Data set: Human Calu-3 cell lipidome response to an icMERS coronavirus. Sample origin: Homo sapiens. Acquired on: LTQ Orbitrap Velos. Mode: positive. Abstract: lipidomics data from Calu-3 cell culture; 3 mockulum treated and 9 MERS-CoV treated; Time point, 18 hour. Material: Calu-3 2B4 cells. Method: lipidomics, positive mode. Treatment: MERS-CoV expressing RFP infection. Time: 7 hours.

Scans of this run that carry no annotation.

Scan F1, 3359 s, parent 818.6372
184.000   746 | 255.224   28
504.427   23 | 506.562   21
552.426   68 | 632.935   55
633.647   321 | 635.595   21
677.596   163 | 758.733   35
759.634   341 | 760.698   999

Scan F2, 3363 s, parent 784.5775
183.998   62 | 599.632   30
600.610   155 | 601.601   68
723.946   164 | 724.645   999
725.522   434

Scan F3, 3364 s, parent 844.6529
183.985   118 | 262.149   22
307.283   22 | 478.521   23
645.586   28 | 654.876   24
656.887   36 | 658.712   30
659.820   394 | 661.753   72
703.613   64 | 746.594   26
784.811   251 | 785.705   999
786.806   995 | 790.661   32
826.723   65

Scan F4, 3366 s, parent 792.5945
95.085   26 | 125.000   21
131.086   23 | 184.073   999
185.077   29 | 341.305   41
354.280   25 | 651.535   653
652.539   217 | 733.514   26

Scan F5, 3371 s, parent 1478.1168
692.672   140 | 706.764   29
716.648   30 | 717.689   59
718.669   999 | 732.751   143
734.734   26 | 744.710   124
748.795   22 | 760.673   613
761.762   43 | 774.737   102
786.770   129 | 800.684   33
884.771   34 | 901.710   21
943.792   113 | 1419.235   62

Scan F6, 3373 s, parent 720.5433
184.073   999 | 185.077   133
186.078   50 | 578.521   36
579.526   232

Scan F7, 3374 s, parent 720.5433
183.998   58 | 577.625   103
578.697   272 | 579.602   999

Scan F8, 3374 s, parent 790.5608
184.003   319 | 185.011   126
186.084   88 | 605.625   999
731.543   252

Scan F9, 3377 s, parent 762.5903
184.019   999 | 185.002   250
186.026   77 | 378.281   102
385.366   33

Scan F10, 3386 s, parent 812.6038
183.994   999 | 184.974   187
628.671   21 | 751.647   34
752.579   130 | 753.576   30

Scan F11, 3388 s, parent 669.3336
277.282   101 | 295.297   802
340.030   321 | 650.139   42
652.234   999 | 652.887   28

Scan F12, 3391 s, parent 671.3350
277.281   25 | 295.200   477
296.230   157 | 297.337   203
340.011   94 | 340.977   42
342.106   110 | 651.909   20
654.230   999

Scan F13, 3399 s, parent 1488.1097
603.829   999 | 604.654   689
703.351   46 | 718.866   53
732.781   29 | 738.716   152
743.412   52 | 744.655   762
745.660   967 | 759.516   194
770.824   354 | 786.945   42
928.739   48 | 969.907   75
1078.173   68

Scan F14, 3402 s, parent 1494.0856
604.706   27 | 628.550   24
732.768   109 | 733.822   218
734.688   891 | 735.664   559
746.558   25 | 747.920   27
748.671   128 | 749.646   120
760.676   999 | 761.722   719
762.717   88 | 774.696   162
775.837   87 | 776.836   54
787.046   26 | 845.901   26
846.881   34 | 859.763   22
917.731   35 | 918.788   37
943.966   89 | 944.809   48
1435.206   35 | 1436.321   87

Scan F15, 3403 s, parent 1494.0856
627.709   21 | 706.682   25
707.555   42 | 732.598   360
733.651   299 | 734.623   852
744.548   21 | 746.690   35
747.712   25 | 748.605   157
760.640   999 | 761.674   279
762.679   113 | 768.637   24
774.687   142 | 775.706   66
776.576   22 | 917.870   70
943.704   102 | 944.735   45
1434.034   25 | 1435.142   64

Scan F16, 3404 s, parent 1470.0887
364.425   250 | 418.797   195
522.438   245 | 603.654   999
604.687   110 | 628.630   245
707.700   350 | 726.771   426
735.608   688 | 736.881   301
738.716   255 | 743.615   134
744.772   193 | 750.979   44
918.728   75 | 1099.131   74
1132.052   119 | 1176.084   83
1396.237   140 | 1413.063   269
1440.345   100

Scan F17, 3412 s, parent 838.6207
184.023   999 | 185.009   248
186.000   81 | 653.678   264
756.666   20

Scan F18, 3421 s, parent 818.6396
120.966   33 | 125.000   29
146.982   107 | 164.008   61
184.073   999 | 613.555   57
635.536   84 | 655.558   41
677.540   115 | 759.528   124

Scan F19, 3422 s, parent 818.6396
184.017   142 | 619.777   21
633.688   499 | 635.644   32
675.674   21 | 677.086   44
677.701   284 | 695.704   21
758.658   30 | 759.664   999
760.759   57 | 774.729   20
775.633   216

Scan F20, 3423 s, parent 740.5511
361.312   144 | 362.335   259
363.357   165 | 378.344   684
379.356   999 | 380.330   499
585.605   23 | 599.671   217
681.576   584 | 697.577   55
722.685   300 | 723.449   25

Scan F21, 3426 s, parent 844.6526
645.761   22 | 659.704   999
703.735   86 | 784.724   23
785.692   132 | 786.765   217
826.873   36

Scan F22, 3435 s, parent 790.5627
120.966   97 | 125.000   32
146.982   38 | 164.008   173
184.073   999 | 185.077   255
186.078   182 | 187.081   26
341.305   50 | 463.223   21
607.508   25 | 627.534   109
649.517   426 | 731.500   37
747.493   42

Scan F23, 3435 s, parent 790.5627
184.000   93 | 184.993   30
186.005   20 | 404.326   29
605.634   999 | 649.643   199
731.590   66 | 747.594   180

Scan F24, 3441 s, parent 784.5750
125.000   24 | 146.982   512
147.985   39 | 148.986   22
184.073   999 | 185.077   72
577.517   28 | 578.522   136
579.526   125 | 599.500   38
600.503   174 | 601.508   143
724.499   33 | 725.499   36

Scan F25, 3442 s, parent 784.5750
184.054   397 | 185.056   30
599.650   35 | 600.650   168
601.625   97 | 627.656   68
628.703   142 | 629.692   747
643.698   75 | 723.675   97
724.625   999 | 725.626   601

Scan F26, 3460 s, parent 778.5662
183.974   41 | 295.362   22
385.306   186 | 386.289   332
387.297   181 | 389.336   247
390.297   675 | 392.341   759
393.306   999 | 394.306   422
637.678   34 | 759.635   124
760.592   353

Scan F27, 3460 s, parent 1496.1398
720.874   351 | 721.785   840
722.747   999 | 723.816   236
735.693   164 | 736.913   134
743.666   61 | 763.636   46
774.792   348 | 775.747   544
776.788   701 | 777.730   177
789.890   179 | 790.889   147
791.849   88 | 856.229   55
936.794   56 | 957.971   45
958.815   47 | 959.875   84
1124.859   232 | 1137.266   378
1138.334   171 | 1139.048   68
1165.789   56 | 1351.287   106
1437.237   55 | 1438.242   124

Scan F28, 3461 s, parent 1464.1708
718.669   61 | 719.849   107
720.709   999 | 721.687   609
734.693   128 | 735.703   77
744.671   708 | 745.684   466
746.668   107 | 747.708   48
758.673   134 | 759.704   87
903.838   56 | 904.734   38
927.751   82 | 928.758   59
1405.266   49 | 1406.204   74

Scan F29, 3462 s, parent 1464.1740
718.707   120 | 719.776   138
720.689   999 | 734.744   109
744.698   734 | 745.697   126
746.784   115 | 758.708   135
903.723   49 | 927.690   89
1405.201   51

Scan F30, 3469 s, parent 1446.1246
364.268   30 | 603.549   266
629.600   22 | 684.595   22
702.550   95 | 742.562   71
743.710   154 | 744.595   999
745.270   35 | 966.804   44

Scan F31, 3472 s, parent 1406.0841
339.335   127 | 340.330   68
364.256   391 | 365.270   203
392.410   22 | 462.487   23
463.427   34 | 561.636   95
562.609   115 | 563.499   48
685.708   42 | 686.690   48
702.613   457 | 703.622   999
704.606   505 | 924.928   74
925.907   217 | 926.863   281

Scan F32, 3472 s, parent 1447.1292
603.577   73 | 604.559   88
605.707   29 | 703.604   23
704.745   21 | 744.779   144
745.646   204 | 746.640   999
747.325   29 | 968.869   32

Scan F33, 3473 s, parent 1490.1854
720.663   81 | 744.661   728
745.678   218 | 746.665   999
758.683   133 | 759.667   43
760.664   108 | 770.649   75
927.673   86 | 929.730   51
1431.148   57

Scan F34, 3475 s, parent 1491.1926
744.745   95 | 745.767   134
746.728   999 | 747.725   197
748.722   60 | 759.771   26
760.757   151 | 761.743   23
929.799   76 | 1433.214   42

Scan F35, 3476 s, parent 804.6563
184.103   35 | 385.307   33
386.365   63 | 387.402   38
418.390   167 | 419.387   212
420.412   129 | 605.660   999
619.683   64 | 635.635   37
663.711   31 | 745.687   58
746.709   281 | 786.625   74

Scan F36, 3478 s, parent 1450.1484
364.414   34 | 385.293   36
564.839   32 | 603.908   73
605.777   64 | 607.686   64
702.788   48 | 703.666   52
705.858   98 | 706.690   142
718.744   93 | 720.684   62
724.880   47 | 730.801   35
732.605   74 | 744.757   93
745.686   100 | 746.662   941
747.688   999 | 748.668   808
760.927   33 | 769.908   29
771.704   38 | 929.941   47
1046.859   37 | 1267.388   30
1305.228   47 | 1390.484   32

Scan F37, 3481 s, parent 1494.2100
720.709   28 | 746.061   34
746.705   803 | 747.690   999
748.694   305 | 760.660   105
761.684   156 | 762.721   60
929.783   52 | 930.819   98
931.882   36 | 1434.197   35
1435.283   34

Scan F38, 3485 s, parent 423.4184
331.382   52 | 349.392   115
351.417   45 | 369.434   999

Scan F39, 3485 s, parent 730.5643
95.085   23 | 184.073   330
292.300   31 | 293.304   45
339.289   614 | 340.293   999
341.295   620 | 390.277   95
391.280   171 | 392.283   82
712.553   25

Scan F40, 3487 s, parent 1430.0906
339.322   169 | 364.303   168
390.306   360 | 462.417   30
561.593   82 | 587.666   136
684.702   32 | 702.623   539
710.678   42 | 728.612   999
949.928   24 | 950.891   334
978.919   24

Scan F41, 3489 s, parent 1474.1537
563.422   70 | 573.555   38
730.850   60 | 746.678   514
754.776   50 | 770.295   127
771.131   108 | 772.667   999
973.861   27 | 994.877   32
1023.129   99 | 1285.908   30
1456.125   76

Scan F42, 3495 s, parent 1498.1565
646.628   210 | 722.773   114
746.625   333 | 747.735   87
748.667   65 | 749.296   74
751.558   624 | 796.632   999
797.665   581 | 938.727   280
986.678   70 | 1125.411   383
1336.857   178 | 1352.923   135

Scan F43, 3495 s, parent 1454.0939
339.329   76 | 361.257   112
362.367   35 | 364.409   151
365.332   34 | 392.283   440
393.391   136 | 484.338   60
561.677   123 | 562.630   46
611.689   111 | 612.611   68
702.577   343 | 703.654   281
720.762   38 | 734.607   82
735.730   30 | 751.588   39
752.637   999 | 753.630   776
953.170   113 | 954.094   130
974.956   145 | 975.955   131
1002.995   27 | 1314.004   35

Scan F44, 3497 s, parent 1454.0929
339.297   38 | 361.311   78
364.254   92 | 392.293   286
561.596   72 | 611.596   106
702.580   344 | 734.635   45
752.569   999 | 952.865   140
974.811   111

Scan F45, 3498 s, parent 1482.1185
341.880   86 | 720.793   999
721.809   841 | 722.712   373
734.778   388 | 735.700   733
736.857   497 | 746.922   433
747.781   966 | 748.863   899
749.869   39 | 753.828   41
760.863   403 | 761.843   563
762.800   458 | 768.647   106
776.877   74 | 916.807   183
918.315   67 | 919.713   160
929.875   158 | 931.892   79
944.918   65 | 1125.013   39
1336.139   135 | 1423.228   113
1464.557   143 | 1482.140   675

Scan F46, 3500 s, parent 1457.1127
339.276   96 | 361.261   102
362.326   75 | 364.342   82
365.287   69 | 390.339   132
392.350   494 | 393.316   225
563.642   750 | 564.563   496
587.651   59 | 611.705   94
612.706   102 | 702.738   72
703.683   135 | 704.703   648
705.647   431 | 728.688   414
729.740   290 | 752.604   711
753.645   999 | 754.614   398
755.615   172 | 954.914   134
955.930   175 | 975.978   72
976.927   109 | 977.987   140

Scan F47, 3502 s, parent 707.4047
184.000   162 | 321.997   385
333.367   280 | 350.372   31
351.346   999 | 441.321   20
561.682   43 | 564.703   36
565.585   54 | 566.719   112
583.661   67 | 587.706   44
609.600   81 | 688.564   48
690.321   637

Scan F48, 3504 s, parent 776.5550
184.024   204 | 185.021   57
186.036   29 | 385.348   68
392.360   201 | 414.361   64
415.352   61 | 464.286   21
481.358   34 | 482.331   30
634.645   175 | 635.642   76
652.696   82 | 653.669   35
731.828   95 | 732.623   999
733.592   469 | 758.684   48

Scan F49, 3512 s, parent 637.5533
145.019   23 | 169.114   22
171.073   23 | 185.177   27
213.119   31 | 215.219   21
295.296   24 | 305.348   63
307.291   999 | 311.203   65
313.257   33 | 315.345   20
333.334   25 | 563.614   24
579.596   29 | 581.303   243
582.383   31 | 601.602   28
619.628   290 | 620.680   23

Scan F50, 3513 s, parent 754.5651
361.268   149 | 362.275   251
363.291   160 | 365.290   41
390.256   134 | 392.314   679
393.317   999 | 394.299   539
416.390   25 | 613.608   996
695.457   31 | 735.637   57
736.619   277

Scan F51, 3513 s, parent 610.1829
147.066   42 | 149.045   138
221.084   311 | 239.095   89
266.999   112 | 281.051   192
285.010   208 | 299.062   136
326.966   27 | 344.977   32
355.070   999 | 400.985   154
415.037   103 | 418.995   46
489.056   22
